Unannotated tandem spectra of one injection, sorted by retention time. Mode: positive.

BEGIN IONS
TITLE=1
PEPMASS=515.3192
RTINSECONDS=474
128.9543 1
307.2623 2
515.3183 100
END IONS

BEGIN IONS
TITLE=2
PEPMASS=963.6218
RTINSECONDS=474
226.9518 1
307.2609 1
963.6222 100
END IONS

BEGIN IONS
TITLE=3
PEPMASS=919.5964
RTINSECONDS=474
919.5961 100
END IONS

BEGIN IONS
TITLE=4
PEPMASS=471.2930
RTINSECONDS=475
140.0671 3
200.9539 5
307.2620 2
468.2801 2
471.2918 100
END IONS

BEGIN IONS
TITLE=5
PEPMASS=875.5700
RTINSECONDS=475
875.5703 100
END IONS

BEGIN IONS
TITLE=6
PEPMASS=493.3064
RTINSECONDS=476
218.9216 5
493.3061 100
END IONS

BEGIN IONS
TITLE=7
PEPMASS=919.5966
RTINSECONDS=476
307.2627 1
644.0073 1
919.5965 100
END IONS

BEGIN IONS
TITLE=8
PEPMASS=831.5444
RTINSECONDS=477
831.5444 100
END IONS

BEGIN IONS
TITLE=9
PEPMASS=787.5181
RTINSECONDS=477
787.5180 100
END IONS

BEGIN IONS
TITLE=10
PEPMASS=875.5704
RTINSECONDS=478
93.0699 1
158.9638 1
226.9523 3
336.9259 1
743.4938 4
744.4987 2
787.5195 1
873.5453 1
875.5709 100
END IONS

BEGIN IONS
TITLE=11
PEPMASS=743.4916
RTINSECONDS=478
743.4916 100
END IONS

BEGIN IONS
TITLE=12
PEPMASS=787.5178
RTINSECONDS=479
787.5178 100
END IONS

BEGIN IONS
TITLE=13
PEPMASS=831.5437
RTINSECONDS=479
90.9785 1
200.9492 3
216.9233 3
226.9521 5
352.8980 1
420.8850 1
437.2585 1
699.4694 6
700.4793 2
831.5452 100
END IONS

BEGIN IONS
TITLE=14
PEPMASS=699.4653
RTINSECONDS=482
158.9613 1
200.9563 1
226.9520 4
325.2156 1
644.0112 1
697.4564 1
699.4658 100
END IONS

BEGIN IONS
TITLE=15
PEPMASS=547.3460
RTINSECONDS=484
144.0802 1
216.9236 1
226.9543 1
283.2646 4
284.2666 1
307.2627 3
308.2712 1
342.8848 1
419.2234 1
547.3450 100
END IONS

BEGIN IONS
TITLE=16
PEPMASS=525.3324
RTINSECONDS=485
283.2647 5
523.3610 100
525.3320 81
END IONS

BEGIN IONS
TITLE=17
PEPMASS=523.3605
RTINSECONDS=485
128.9548 1
283.2629 6
523.3606 100
END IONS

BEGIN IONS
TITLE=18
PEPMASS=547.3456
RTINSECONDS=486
90.9766 7
158.9633 4
216.9237 5
218.9183 4
226.9511 4
545.3998 6
547.3453 100
END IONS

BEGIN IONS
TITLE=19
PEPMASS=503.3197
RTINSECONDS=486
128.9536 1
283.2643 3
284.2661 1
501.3841 1
503.3184 100
END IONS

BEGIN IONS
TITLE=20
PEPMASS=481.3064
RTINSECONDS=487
283.2612 7
284.2682 3
479.3348 14
481.3055 100
END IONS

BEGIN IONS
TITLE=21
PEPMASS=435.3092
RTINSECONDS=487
128.9560 7
435.3068 100
END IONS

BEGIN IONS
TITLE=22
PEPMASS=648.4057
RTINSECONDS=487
81.0699 2
89.0622 3
109.1010 3
200.9509 3
226.9507 2
307.2638 8
309.2756 5
648.4053 100
END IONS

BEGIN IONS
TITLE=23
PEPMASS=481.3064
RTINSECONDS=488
80.9491 2
90.9775 3
128.9539 2
140.0661 2
283.2671 3
479.3343 4
481.3057 100
END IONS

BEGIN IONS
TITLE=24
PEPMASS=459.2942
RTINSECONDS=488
128.9545 4
283.2642 7
457.3513 5
459.2932 100
END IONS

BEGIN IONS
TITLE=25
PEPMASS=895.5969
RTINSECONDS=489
226.9496 1
895.5969 100
END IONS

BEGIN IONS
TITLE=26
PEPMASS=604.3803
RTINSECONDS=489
89.0609 1
128.9529 1
158.9632 1
200.9510 3
216.9219 1
309.2796 3
604.3795 100
END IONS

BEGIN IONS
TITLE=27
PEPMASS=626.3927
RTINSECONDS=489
456.9911 4
541.0095 8
623.0309 100
624.0329 24
626.3934 26
END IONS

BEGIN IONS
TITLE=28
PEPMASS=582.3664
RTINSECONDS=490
309.2807 3
310.2854 1
582.3665 100
END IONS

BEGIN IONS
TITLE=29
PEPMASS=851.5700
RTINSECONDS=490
851.5706 100
END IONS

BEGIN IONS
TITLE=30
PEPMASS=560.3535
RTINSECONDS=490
309.2795 3
310.2821 1
560.3531 100
END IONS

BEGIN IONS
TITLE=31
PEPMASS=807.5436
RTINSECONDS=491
807.5443 100
END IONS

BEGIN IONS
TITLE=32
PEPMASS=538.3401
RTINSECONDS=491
200.9526 1
309.2792 3
310.2794 1
538.3398 100
END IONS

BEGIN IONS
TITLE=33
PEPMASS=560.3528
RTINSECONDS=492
128.9541 1
158.9632 1
226.9526 1
309.2810 2
560.3534 100
END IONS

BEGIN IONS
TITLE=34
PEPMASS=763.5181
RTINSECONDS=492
763.5177 100
END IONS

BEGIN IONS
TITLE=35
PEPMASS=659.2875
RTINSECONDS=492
90.9781 3
200.9536 4
226.9492 4
656.4147 2
657.4263 3
659.2863 100
END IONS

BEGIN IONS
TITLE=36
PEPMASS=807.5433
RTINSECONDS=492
158.9650 1
200.9548 2
226.9511 2
336.9261 2
775.5001 1
807.5443 100
END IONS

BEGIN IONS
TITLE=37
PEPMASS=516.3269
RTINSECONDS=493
309.2787 4
310.2829 1
516.3270 100
END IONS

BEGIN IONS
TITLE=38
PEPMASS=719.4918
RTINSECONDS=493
719.4914 100
END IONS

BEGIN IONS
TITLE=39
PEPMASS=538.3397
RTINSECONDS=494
200.9522 17
282.2753 2
309.2816 4
311.2936 2
538.3392 100
END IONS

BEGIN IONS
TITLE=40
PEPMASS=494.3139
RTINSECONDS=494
309.2780 4
310.2818 2
494.3131 100
END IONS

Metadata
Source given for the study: Marine Sediment
Acquired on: impact
Run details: material: marine reef sediment; extract: 50% methanol; method: C18 RP-UHPLC, positive mode, Bruker maXis Impact
Study: SEED Sediment Samples Dec 2018
Tags: Marine Sediment, Reef, Soil
